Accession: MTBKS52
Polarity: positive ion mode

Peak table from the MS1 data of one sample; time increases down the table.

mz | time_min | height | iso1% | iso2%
468.307 | 10.63 | 1.0e1 | - | -
213.883 | 10.63 | 8.1e0 | - | -
109.517 | 10.63 | 7.4e0 | - | -
115.965 | 10.64 | 3.5e1 | - | -
100.958 | 10.64 | 6.5e0 | - | -
165.986 | 10.65 | 1.4e1 | - | -
101.503 | 10.65 | 1.1e1 | - | -
113.017 | 10.65 | 2.2e1 | 14 | -
111.976 | 10.65 | 1.7e1 | - | -
476.269 | 10.66 | 4.9e1 | - | -
253.901 | 10.66 | 6.1e0 | - | -
145.957 | 10.67 | 1.4e1 | - | -
223.984 | 10.67 | 1.0e1 | - | -
282.906 | 10.67 | 8.1e0 | - | -
139.987 | 10.69 | 4.9e1 | - | -
184.982 | 10.69 | 2.7e1 | - | -
158.000 | 10.69 | 1.2e1 | - | -
153.984 | 10.69 | 1.1e1 | - | -
101.066 | 10.70 | 1.1e1 | - | -
260.888 | 10.71 | 6.3e0 | - | -
143.956 | 10.72 | 2.7e1 | - | -
117.961 | 10.72 | 1.8e1 | - | -
519.316 | 10.73 | 3.5e1 | - | -
140.954 | 10.74 | 1.2e1 | - | -
165.979 | 10.75 | 1.4e1 | - | -
112.517 | 10.76 | 1.9e1 | - | -
142.961 | 10.76 | 1.4e1 | - | -
112.959 | 10.77 | 1.9e1 | - | -
163.984 | 10.77 | 1.2e1 | - | -
109.019 | 10.78 | 7.9e0 | - | -
114.964 | 10.79 | 1.4e1 | - | -
183.980 | 10.79 | 7.1e0 | - | -
115.964 | 10.80 | 3.3e1 | - | -
260.881 | 10.80 | 1.3e1 | - | -
184.986 | 10.81 | 2.5e1 | - | -
145.925 | 10.81 | 1.4e1 | - | -
169.978 | 10.82 | 1.7e1 | - | -
102.088 | 10.82 | 1.6e1 | - | -
147.968 | 10.82 | 1.0e1 | - | -
166.983 | 10.83 | 8.1e0 | - | -
100.011 | 10.84 | 2.0e1 | - | -
154.988 | 10.85 | 4.4e1 | - | -
117.960 | 10.85 | 1.8e1 | - | -
185.991 | 10.86 | 8.1e0 | - | -
101.071 | 10.86 | 7.1e0 | - | -
239.893 | 10.86 | 7.1e0 | - | -
184.984 | 10.87 | 3.5e1 | - | -
241.882 | 10.87 | 4.4e1 | - | -
139.984 | 10.87 | 3.6e1 | - | -
182.985 | 10.87 | 3.2e1 | - | -
243.884 | 10.87 | 1.6e1 | - | -
201.005 | 10.88 | 2.5e1 | - | -
112.958 | 10.88 | 1.5e1 | - | -
101.077 | 10.89 | 1.3e1 | - | -
125.966 | 10.89 | 9.1e0 | - | -
137.965 | 10.89 | 7.1e0 | - | -
113.015 | 10.91 | 2.0e1 | - | -
159.966 | 10.91 | 1.6e1 | - | -
245.867 | 10.91 | 7.0e0 | - | -
144.982 | 10.92 | 1.0e1 | - | -
115.967 | 10.93 | 2.8e1 | - | -
243.882 | 10.93 | 1.7e1 | - | -
145.951 | 10.94 | 1.6e1 | - | -
147.958 | 10.94 | 7.7e0 | - | -
333.116 | 10.96 | 7.3e0 | - | -
143.958 | 10.97 | 3.4e1 | - | -
113.016 | 10.97 | 1.7e1 | - | -
139.985 | 10.98 | 4.2e1 | - | -
182.979 | 10.98 | 3.7e1 | - | -
112.962 | 10.98 | 2.0e1 | - | -
240.889 | 10.98 | 7.1e0 | - | -
213.890 | 10.98 | 9.1e0 | - | -
577.261 | 10.98 | 7.1e0 | - | -
140.953 | 10.99 | 8.4e0 | - | -
111.982 | 11.00 | 2.4e1 | - | -
112.514 | 11.01 | 1.6e1 | - | -
114.968 | 11.01 | 1.1e1 | - | -
129.954 | 11.02 | 9.1e0 | - | -
275.892 | 11.02 | 7.9e0 | - | -
142.988 | 11.03 | 1.1e1 | - | -
126.958 | 11.04 | 1.0e1 | - | -
128.951 | 11.05 | 4.6e1 | - | -
101.069 | 11.05 | 1.1e1 | - | -
101.065 | 11.06 | 1.1e1 | - | -
147.963 | 11.06 | 8.1e0 | - | -
143.961 | 11.08 | 3.2e1 | - | -
115.967 | 11.08 | 2.9e1 | - | -
201.004 | 11.08 | 2.3e1 | - | -
145.950 | 11.08 | 1.7e1 | - | -
102.013 | 11.09 | 7.1e0 | - | -
157.996 | 11.09 | 6.5e0 | - | -
112.961 | 11.09 | 1.3e1 | - | -
282.908 | 11.10 | 1.4e1 | - | -
146.972 | 11.10 | 7.8e0 | - | -
184.979 | 11.12 | 2.5e1 | - | -
159.963 | 11.12 | 1.9e1 | - | -
169.974 | 11.13 | 1.5e1 | - | -
303.879 | 11.13 | 1.0e1 | - | -
201.006 | 11.14 | 2.5e1 | - | -
242.893 | 11.14 | 8.1e0 | - | -
186.962 | 11.15 | 4.8e1 | - | -
333.239 | 11.15 | 5.1e1 | - | -
140.993 | 11.16 | 2.2e1 | - | -
112.512 | 11.16 | 1.8e1 | - | -
185.984 | 11.16 | 1.2e1 | - | -
159.968 | 11.18 | 1.8e1 | 17 | -
334.238 | 11.19 | 8.1e0 | - | -
158.002 | 11.20 | 1.1e1 | - | -
154.986 | 11.21 | 3.8e1 | - | -
153.996 | 11.21 | 6.6e0 | - | -
101.507 | 11.22 | 1.2e1 | - | -
101.072 | 11.22 | 9.1e0 | - | -
153.005 | 11.22 | 7.1e0 | - | -
115.965 | 11.23 | 2.8e1 | 7 | 65
165.986 | 11.25 | 1.5e1 | - | -
130.965 | 11.26 | 3.4e1 | - | -
112.516 | 11.26 | 1.9e1 | - | -
102.087 | 11.26 | 1.6e1 | - | -
102.091 | 11.27 | 1.6e1 | - | -
156.985 | 11.27 | 1.5e1 | - | -
452.246 | 11.27 | 1.3e1 | - | -
145.931 | 11.28 | 1.2e1 | - | -
154.994 | 11.29 | 2.7e1 | - | -
130.010 | 11.29 | 1.0e1 | - | -
579.268 | 11.30 | 4.3e1 | - | -
182.980 | 11.30 | 3.6e1 | - | -
635.209 | 11.30 | 1.2e1 | - | -
114.015 | 11.30 | 8.1e0 | - | -
100.009 | 11.31 | 1.3e1 | - | -
580.258 | 11.31 | 1.1e1 | - | -
145.924 | 11.31 | 8.1e0 | - | -
184.981 | 11.32 | 3.6e1 | - | -
145.954 | 11.32 | 2.2e1 | - | -
201.007 | 11.32 | 1.7e1 | - | -
126.964 | 11.32 | 6.3e0 | - | -
601.269 | 11.32 | 6.1e0 | - | -
241.885 | 11.33 | 3.8e1 | - | -
635.195 | 11.33 | 1.7e1 | - | -
633.189 | 11.33 | 1.4e1 | - | -
146.983 | 11.33 | 6.9e0 | - | -
182.975 | 11.34 | 4.3e1 | - | -
569.224 | 11.34 | 7.8e0 | - | -
353.269 | 11.35 | 4.8e1 | - | -
102.094 | 11.35 | 1.6e1 | - | -
497.298 | 11.35 | 1.4e1 | - | -
335.256 | 11.35 | 1.0e1 | - | -
100.507 | 11.36 | 4.7e1 | - | -
261.209 | 11.36 | 1.5e1 | - | -
126.958 | 11.36 | 8.2e0 | - | -
130.967 | 11.37 | 3.2e1 | - | -
140.996 | 11.37 | 2.3e1 | - | -
137.968 | 11.37 | 1.2e1 | - | -
101.010 | 11.37 | 6.1e0 | - | -
522.284 | 11.38 | 2.8e1 | - | -
142.988 | 11.38 | 1.2e1 | - | -
186.962 | 11.39 | 4.8e1 | - | -
355.270 | 11.39 | 1.0e1 | - | -
258.899 | 11.40 | 1.2e1 | - | -
185.982 | 11.40 | 9.1e0 | - | -
112.514 | 11.42 | 1.9e1 | - | -
144.978 | 11.42 | 1.1e1 | - | -
523.285 | 11.42 | 9.1e0 | - | -
110.515 | 11.42 | 8.0e0 | - | -
165.989 | 11.43 | 1.5e1 | - | -
146.981 | 11.44 | 8.0e0 | - | -
161.968 | 11.44 | 7.1e0 | - | -
143.958 | 11.45 | 4.8e1 | - | -
110.519 | 11.47 | 8.1e0 | - | -
140.994 | 11.48 | 2.6e1 | - | -
126.967 | 11.48 | 6.4e0 | - | -
145.953 | 11.48 | 2.1e1 | - | -
117.959 | 11.48 | 1.8e1 | - | -
333.231 | 11.48 | 1.3e1 | - | -
558.173 | 11.48 | 7.1e0 | - | -
471.151 | 11.48 | 6.1e0 | - | -
113.013 | 11.49 | 2.4e1 | - | -
101.069 | 11.49 | 1.1e1 | - | -
124.965 | 11.49 | 7.1e0 | - | -
184.985 | 11.50 | 2.9e1 | - | -
112.961 | 11.50 | 1.2e1 | - | -
201.009 | 11.51 | 1.5e1 | - | -
487.250 | 11.52 | 3.4e1 | - | -
165.985 | 11.53 | 2.0e1 | - | -
110.516 | 11.53 | 8.0e0 | - | -
452.246 | 11.53 | 7.1e0 | - | -
102.505 | 11.53 | 7.1e0 | - | -
171.992 | 11.53 | 1.1e1 | - | -
100.012 | 11.54 | 1.7e1 | - | -
274.856 | 11.54 | 1.4e1 | - | -
101.504 | 11.54 | 1.3e1 | - | -
144.981 | 11.55 | 1.1e1 | - | -
114.973 | 11.55 | 9.1e0 | - | -
182.979 | 11.56 | 3.6e1 | - | -
185.982 | 11.56 | 1.0e1 | - | -
102.094 | 11.58 | 1.5e1 | - | -
471.255 | 11.58 | 7.1e0 | - | -
111.521 | 11.59 | 3.3e1 | - | -
125.963 | 11.59 | 9.7e0 | - | -
204.139 | 11.59 | 8.1e0 | - | -
537.303 | 11.60 | 2.7e1 | - | -
532.342 | 11.60 | 1.4e1 | - | -
261.223 | 11.61 | 2.4e1 | 17 | -
569.234 | 11.61 | 8.1e0 | - | -
117.953 | 11.62 | 1.8e1 | - | -
156.983 | 11.62 | 1.4e1 | - | -
159.969 | 11.62 | 1.4e1 | - | -
303.882 | 11.64 | 1.1e1 | - | -
114.018 | 11.64 | 7.1e0 | - | -
184.986 | 11.64 | 4.3e1 | - | -
130.967 | 11.64 | 3.6e1 | - | -
110.523 | 11.64 | 1.0e1 | - | -
145.957 | 11.65 | 2.2e1 | - | -
165.988 | 11.65 | 1.7e1 | - | -
140.959 | 11.65 | 1.0e1 | - | -
169.976 | 11.65 | 9.8e0 | - | -
102.090 | 11.66 | 1.6e1 | - | -
110.019 | 11.67 | 4.5e1 | - | -
241.883 | 11.67 | 4.4e1 | - | -
153.977 | 11.67 | 1.1e1 | - | -
114.015 | 11.67 | 7.1e0 | - | -
243.886 | 11.68 | 2.7e1 | - | -
597.292 | 11.68 | 1.0e1 | - | -
140.989 | 11.69 | 2.3e1 | - | -
115.962 | 11.70 | 2.5e1 | - | -
182.979 | 11.71 | 4.2e1 | - | -
186.963 | 11.73 | 5.1e1 | - | -
337.276 | 11.73 | 2.1e1 | - | -
100.956 | 11.73 | 6.5e0 | - | -
111.976 | 11.75 | 1.9e1 | - | -
126.961 | 11.75 | 9.1e0 | - | -
110.518 | 11.75 | 8.9e0 | - | -
124.953 | 11.75 | 7.1e0 | - | -
117.961 | 11.76 | 1.6e1 | - | -
178.988 | 11.76 | 9.1e0 | - | -
184.982 | 11.77 | 4.6e1 | - | -
117.957 | 11.77 | 2.2e1 | - | -
182.182 | 11.77 | 9.1e0 | - | -
144.977 | 11.78 | 1.2e1 | - | -
100.011 | 11.79 | 2.3e1 | - | -
223.989 | 11.79 | 1.5e1 | - | -
142.959 | 11.79 | 1.0e1 | - | -
185.984 | 11.80 | 1.2e1 | - | -
125.966 | 11.80 | 1.1e1 | - | -
101.509 | 11.80 | 7.1e0 | - | -
114.971 | 11.80 | 7.4e0 | - | -
113.013 | 11.82 | 2.5e1 | - | -
165.989 | 11.82 | 1.7e1 | - | -
201.005 | 11.83 | 2.0e1 | - | -
159.959 | 11.83 | 8.4e0 | - | -
169.974 | 11.84 | 1.6e1 | - | -
163.989 | 11.85 | 9.1e0 | - | -
142.994 | 11.85 | 8.1e0 | - | -
128.952 | 11.86 | 3.7e1 | - | -
140.995 | 11.89 | 2.8e1 | - | -
306.893 | 11.89 | 1.1e1 | - | -
282.908 | 11.89 | 8.1e0 | - | -
140.957 | 11.91 | 1.7e1 | - | -
110.519 | 11.91 | 1.3e1 | - | -
242.891 | 11.91 | 9.1e0 | - | -
178.988 | 11.91 | 9.1e0 | - | -
140.991 | 11.93 | 2.9e1 | - | -
130.969 | 11.93 | 2.6e1 | - | -
660.484 | 11.93 | 1.7e1 | - | -
125.962 | 11.93 | 1.7e1 | - | -
616.463 | 11.94 | 2.2e1 | - | -
100.012 | 11.94 | 2.0e1 | - | -
159.965 | 11.94 | 1.4e1 | - | -
101.008 | 11.94 | 1.0e1 | - | -
335.257 | 11.95 | 9.1e0 | - | -
117.957 | 11.96 | 1.5e1 | - | -
114.008 | 11.96 | 8.1e0 | - | -
126.974 | 11.96 | 8.1e0 | - | -
167.981 | 11.96 | 7.1e0 | - | -
158.002 | 11.97 | 1.2e1 | - | -
130.009 | 11.97 | 8.1e0 | - | -
184.985 | 11.97 | 5.3e1 | - | -
182.974 | 11.97 | 4.4e1 | - | -
555.418 | 11.97 | 7.1e0 | - | -
184.981 | 11.98 | 4.4e1 | - | -
256.912 | 11.98 | 1.1e1 | - | -
169.975 | 11.98 | 1.0e1 | - | -
542.429 | 11.99 | 1.5e1 | - | -
586.463 | 11.99 | 1.4e1 | - | -
100.954 | 12.00 | 9.1e0 | - | -
299.897 | 12.00 | 6.1e0 | - | -
533.363 | 12.01 | 2.4e1 | - | -
498.391 | 12.01 | 2.3e1 | - | -
165.987 | 12.01 | 1.9e1 | - | -
286.909 | 12.01 | 7.4e0 | - | -
111.983 | 12.02 | 1.3e1 | - | -
114.015 | 12.02 | 8.1e0 | - | -
138.963 | 12.02 | 7.1e0 | - | -
313.242 | 12.02 | 4.6e1 | - | -
467.347 | 12.02 | 2.1e1 | - | -
102.507 | 12.02 | 6.3e0 | - | -
112.516 | 12.03 | 2.9e1 | - | -
254.910 | 12.04 | 1.0e1 | - | -
108.962 | 12.04 | 6.1e0 | - | -
291.253 | 12.05 | 3.8e1 | - | -
243.883 | 12.05 | 2.1e1 | - | -
424.361 | 12.06 | 5.0e1 | - | -
130.965 | 12.06 | 2.4e1 | - | -
417.254 | 12.06 | 1.2e1 | - | -
490.337 | 12.06 | 6.9e0 | - | -
115.963 | 12.08 | 2.8e1 | - | -
258.885 | 12.08 | 1.3e1 | - | -
415.302 | 12.08 | 2.1e1 | - | -
101.070 | 12.09 | 1.5e1 | - | -
184.986 | 12.10 | 4.8e1 | - | -
137.969 | 12.10 | 1.5e1 | - | -
143.958 | 12.11 | 4.3e1 | - | -
117.958 | 12.11 | 1.3e1 | - | -
110.521 | 12.12 | 9.1e0 | - | -
349.297 | 12.13 | 2.7e1 | - | -
100.010 | 12.13 | 1.8e1 | - | -
163.995 | 12.13 | 1.0e1 | - | -
149.022 | 12.13 | 7.1e0 | - | -
128.949 | 12.14 | 2.8e1 | - | -
239.875 | 12.14 | 7.2e0 | - | -
380.331 | 12.15 | 2.7e1 | - | -
371.280 | 12.15 | 2.5e1 | - | -
142.965 | 12.15 | 1.2e1 | - | -
184.982 | 12.16 | 5.0e1 | 18 | -
112.078 | 12.16 | 6.9e0 | - | -
154.984 | 12.19 | 3.3e1 | - | -
366.373 | 12.20 | 8.0e0 | - | -
165.985 | 12.21 | 3.0e1 | - | -
113.015 | 12.23 | 2.9e1 | - | -
111.978 | 12.23 | 1.5e1 | - | -
241.886 | 12.24 | 4.1e1 | - | -
195.993 | 12.24 | 7.1e0 | - | -
171.978 | 12.24 | 6.1e0 | - | -
394.357 | 12.25 | 1.1e1 | - | -
102.091 | 12.25 | 8.1e0 | - | -
101.507 | 12.25 | 8.1e0 | - | -
140.994 | 12.26 | 3.3e1 | - | -
126.965 | 12.26 | 1.2e1 | - | -
101.007 | 12.26 | 8.1e0 | - | -
117.959 | 12.27 | 1.8e1 | - | -
100.959 | 12.27 | 8.1e0 | - | -
160.977 | 12.27 | 8.1e0 | - | -
140.953 | 12.28 | 1.8e1 | - | -
185.982 | 12.28 | 1.2e1 | - | -
350.334 | 12.29 | 9.0e0 | - | -
223.985 | 12.30 | 2.5e1 | - | -
159.965 | 12.31 | 1.2e1 | - | -
114.013 | 12.32 | 1.1e1 | - | -
117.963 | 12.33 | 1.5e1 | - | -
335.273 | 12.34 | 1.1e1 | - | -
284.912 | 12.35 | 1.3e1 | - | -
108.960 | 12.35 | 1.0e1 | - | -
101.073 | 12.36 | 1.4e1 | - | -
282.912 | 12.36 | 1.3e1 | - | -
125.967 | 12.37 | 1.3e1 | - | -
178.989 | 12.37 | 1.1e1 | - | -
143.958 | 12.38 | 4.6e1 | - | -
159.969 | 12.39 | 1.2e1 | - | -
101.504 | 12.39 | 1.1e1 | - | -
140.994 | 12.40 | 3.4e1 | - | -
144.987 | 12.40 | 1.2e1 | - | -
243.880 | 12.41 | 2.2e1 | - | -
158.005 | 12.41 | 6.5e0 | - | -
102.094 | 12.41 | 1.2e1 | - | -
138.973 | 12.42 | 1.4e1 | - | -
258.904 | 12.42 | 1.1e1 | - | -
143.961 | 12.43 | 4.5e1 | - | -
186.965 | 12.44 | 4.3e1 | - | -
242.878 | 12.45 | 1.1e1 | - | -
163.988 | 12.45 | 8.1e0 | - | -
165.987 | 12.46 | 2.1e1 | - | -
156.988 | 12.46 | 1.2e1 | - | -
128.951 | 12.47 | 2.6e1 | - | -
336.293 | 12.47 | 1.1e1 | - | -
111.979 | 12.47 | 1.0e1 | - | -
145.956 | 12.48 | 1.9e1 | - | -
142.990 | 12.48 | 1.4e1 | - | -
155.970 | 12.48 | 8.1e0 | - | -
128.955 | 12.49 | 2.0e1 | - | -
154.959 | 12.49 | 1.1e1 | - | -
100.011 | 12.50 | 1.9e1 | - | -
124.959 | 12.50 | 7.0e0 | - | -
140.957 | 12.52 | 1.6e1 | - | -
556.438 | 12.52 | 1.3e1 | - | -
130.965 | 12.52 | 2.1e1 | - | -
159.965 | 12.52 | 1.1e1 | - | -
110.519 | 12.53 | 8.1e0 | - | -
143.958 | 12.56 | 5.3e1 | - | -
165.987 | 12.57 | 2.7e1 | - | -
186.969 | 12.57 | 5.0e1 | - | -
245.871 | 12.57 | 1.4e1 | - | -
112.959 | 12.57 | 1.0e1 | - | -
213.882 | 12.57 | 9.1e0 | - | -
182.974 | 12.58 | 4.8e1 | - | -
149.023 | 12.58 | 2.8e1 | - | -
512.412 | 12.59 | 1.7e1 | - | -
151.979 | 12.59 | 7.1e0 | - | -
158.962 | 12.60 | 5.1e1 | - | -
140.994 | 12.60 | 3.8e1 | - | -
381.083 | 12.60 | 8.1e0 | - | -
174.957 | 12.63 | 6.1e0 | - | -
